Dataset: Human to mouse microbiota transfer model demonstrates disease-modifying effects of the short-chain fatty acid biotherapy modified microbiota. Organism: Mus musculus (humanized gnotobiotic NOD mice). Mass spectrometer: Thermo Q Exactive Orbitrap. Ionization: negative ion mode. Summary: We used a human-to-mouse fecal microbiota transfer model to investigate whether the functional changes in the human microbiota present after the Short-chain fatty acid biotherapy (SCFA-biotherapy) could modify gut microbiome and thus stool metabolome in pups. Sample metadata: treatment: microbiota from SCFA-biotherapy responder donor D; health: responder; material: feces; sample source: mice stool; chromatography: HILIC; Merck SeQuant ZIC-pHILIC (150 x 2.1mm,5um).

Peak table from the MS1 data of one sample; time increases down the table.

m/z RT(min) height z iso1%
463.0878 8.48 2.3e5 - -
364.1515 8.48 2.3e5 - -
178.0509 8.49 5.2e5 - -
220.0284 8.49 5.1e5 - -
178.0407 8.49 3.1e5 - -
233.0238 8.49 3.1e5 - -
253.0830 8.49 3.0e5 - -
184.0250 8.49 2.9e5 - -
315.1679 8.49 2.5e5 - -
295.1300 8.51 1.2e6 - -
136.9913 8.51 8.3e5 - -
383.1272 8.51 7.4e5 - -
233.0556 8.51 4.5e5 - -
287.1257 8.51 3.4e5 - -
323.1228 8.51 2.9e5 - -
282.0615 8.51 2.5e5 - -
296.0444 8.51 2.4e5 - -
317.1350 8.51 2.1e5 - -
251.0561 8.52 1.1e6 - -
208.0616 8.52 8.1e5 - -
244.1296 8.52 8.0e5 - -
385.1130 8.52 7.5e5 - -
191.0603 8.52 6.3e5 - -
139.0512 8.52 3.0e5 - -
112.0403 8.52 3.0e5 - -
210.0408 8.52 2.8e5 - -
332.1216 8.52 2.8e5 - -
183.0411 8.52 2.6e5 - -
412.1246 8.52 2.5e5 - -
138.0195 8.52 2.0e5 - -
211.0723 8.54 1.8e6 - -
249.0875 8.54 4.6e5 - -
111.0087 8.54 3.3e5 - -
430.1828 8.54 2.4e5 - -
270.1289 8.54 2.1e5 - -
192.0665 8.55 1.5e6 - -
563.1497 8.55 3.2e5 - -
181.9951 8.55 2.8e5 - -
279.1352 8.55 2.5e5 - -
221.0124 8.57 1.1e6 - -
248.0785 8.57 4.5e5 - -
183.0491 8.57 2.8e5 - -
116.0716 8.57 2.5e5 - -
161.0818 8.57 2.4e5 - -
220.0618 8.57 2.3e5 - -
343.0826 8.57 2.1e5 - -
190.0726 8.58 1.1e6 - -
202.1084 8.58 5.2e5 - -
290.0673 8.58 4.4e5 - -
401.1075 8.58 3.6e5 - -
282.1458 8.58 3.5e5 - -
219.0065 8.58 3.4e5 - -
365.1964 8.58 3.0e5 - -
291.0718 8.58 2.7e5 - -
206.9967 8.60 7.9e5 - -
333.1086 8.60 3.5e5 - -
414.1401 8.60 2.5e5 - -
234.0982 8.60 2.5e5 - -
295.6094 8.60 2.5e5 - -
410.1457 8.60 2.5e5 - -
339.1200 8.60 2.2e5 - -
248.1036 8.61 1.3e6 - -
163.0400 8.61 1.1e6 - -
262.1193 8.61 4.0e5 - -
319.1299 8.61 3.3e5 - -
414.0861 8.61 3.1e5 - -
85.0294 8.61 2.1e5 - -
132.0665 8.63 1.6e6 - -
367.1253 8.63 5.1e5 - -
267.1237 8.63 4.4e5 - -
247.0392 8.63 3.4e5 - -
212.1039 8.63 3.3e5 - -
451.2193 8.63 2.6e5 - -
391.1176 8.63 2.4e5 - -
142.0509 8.64 2.5e6 - -
128.0352 8.64 1.4e6 - -
221.0932 8.64 4.5e5 - -
342.1193 8.64 2.9e5 - -
323.1613 8.64 2.8e5 - -
253.1193 8.64 2.5e5 - -
345.1780 8.64 2.1e5 - -
327.0716 8.64 2.1e5 - -
139.0400 8.66 1.3e6 - -
292.0496 8.66 2.7e5 - -
278.1025 8.66 2.2e5 - -
287.0926 8.67 9.5e5 - -
306.1194 8.67 3.0e5 - -
677.4952 8.67 2.5e5 - -
142.0331 8.67 2.3e5 - -
171.0776 8.67 2.2e5 - -
250.0941 8.67 2.1e5 - -
256.0263 8.69 2.4e5 - -
235.0477 8.70 1.2e6 - -
191.0019 8.70 9.0e5 - -
198.0407 8.70 5.9e5 - -
262.0391 8.70 4.7e5 - -
236.0389 8.70 3.6e5 - -
249.0618 8.70 3.4e5 - -
246.0449 8.70 2.3e5 - -
162.0771 8.72 8.8e5 - -
317.1141 8.72 7.1e5 - -
137.0356 8.72 2.9e5 - -
379.1723 8.72 2.8e5 - -
186.0230 8.72 2.8e5 - -
288.0814 8.72 2.4e5 - -
140.0352 8.72 2.3e5 - -
103.0035 8.72 2.2e5 - -
328.0706 8.73 4.0e5 - -
222.5986 8.73 3.7e5 - -
182.0821 8.73 3.6e5 - -
207.0511 8.73 3.0e5 - -
156.0774 8.73 2.9e5 - -
318.1186 8.73 2.7e5 - -
220.1188 8.73 2.6e5 - -
174.0974 8.73 2.5e5 - -
179.0185 8.73 2.5e5 - -
383.0972 8.73 2.4e5 - -
285.1337 8.73 2.4e5 - -
298.0928 8.75 9.4e5 - -
446.2037 8.75 4.5e5 - -
131.0349 8.76 3.8e5 - -
376.1515 8.76 2.8e5 - -
225.1135 8.76 2.5e5 - -
160.0403 8.76 2.3e5 - -
307.1034 8.76 2.2e5 - -
206.0468 8.78 1.4e6 - -
179.0825 8.78 4.5e5 - -
227.0232 8.78 3.1e5 - -
296.0770 8.78 2.9e5 - -
309.1457 8.78 2.6e5 - -
351.0388 8.78 2.0e5 - -
198.0771 8.79 2.0e6 - -
276.1100 8.79 8.0e5 - -
359.1458 8.79 2.9e5 - -
236.0670 8.79 2.9e5 - -
312.6120 8.79 2.7e5 - -
296.6169 8.79 2.4e5 - -
887.1860 8.79 2.3e5 - -
237.0880 8.79 2.1e5 - -
181.0177 8.81 1.1e6 - -
215.1288 8.81 4.4e5 - -
219.0875 8.81 4.2e5 - -
430.1827 8.81 2.9e5 - -
177.0676 8.81 2.6e5 - -
159.0665 8.81 2.5e5 - -
107.0609 8.81 2.2e5 - -
324.1400 8.81 2.2e5 - -
219.9920 8.81 2.1e5 - -
161.0269 8.81 2.1e5 - -
202.0291 8.82 1.1e6 - -
205.0174 8.82 7.2e5 - -
160.0074 8.82 6.4e5 - -
217.0829 8.82 5.3e5 - -
355.1500 8.82 5.0e5 - -
149.0719 8.82 5.0e5 - -
341.1344 8.82 4.6e5 - -
223.1088 8.82 4.0e5 - -
213.0599 8.82 2.6e5 - -
443.5923 8.82 2.5e5 - -
317.0334 8.82 2.1e5 - -
350.0891 8.82 2.0e5 - -
119.0501 8.84 4.3e5 - -
161.0584 8.84 3.5e5 - -
273.1098 8.84 3.4e5 - -
125.0436 8.84 3.1e5 - -
202.0439 8.84 2.6e5 - -
382.1151 8.84 2.3e5 - -
199.0806 8.84 2.2e5 - -
99.0450 8.85 6.5e5 - -
197.0565 8.85 6.1e5 - -
358.1142 8.85 3.2e5 - -
235.0720 8.85 3.2e5 - -
317.1970 8.85 3.0e5 - -
354.1189 8.85 2.9e5 - -
347.1459 8.87 9.4e5 - -
219.0511 8.87 8.0e5 - -
331.1020 8.87 6.9e5 - -
292.1408 8.87 4.0e5 - -
304.0829 8.87 3.4e5 - -
203.0926 8.87 3.2e5 - -
109.0406 8.87 2.7e5 - -
203.0326 8.87 2.5e5 - -
207.0664 8.87 2.2e5 - -
147.0569 8.87 2.0e5 - -
174.0771 8.89 1.3e6 - -
857.1773 8.89 1.1e6 1 41
193.0175 8.89 7.6e5 - -
182.9968 8.89 5.9e5 - -
465.1516 8.89 2.8e5 - -
166.0540 8.90 1.1e6 - -
428.5867 8.90 1.0e6 2 32
188.0562 8.90 9.1e5 - -
230.0660 8.90 7.8e5 - -
272.1137 8.90 5.1e5 - -
443.0898 8.90 5.1e5 - -
282.1101 8.90 4.6e5 - -
397.1647 8.90 4.1e5 - -
355.1032 8.90 2.2e5 - -
365.1965 8.90 2.2e5 - -
255.0986 8.92 1.6e6 - -
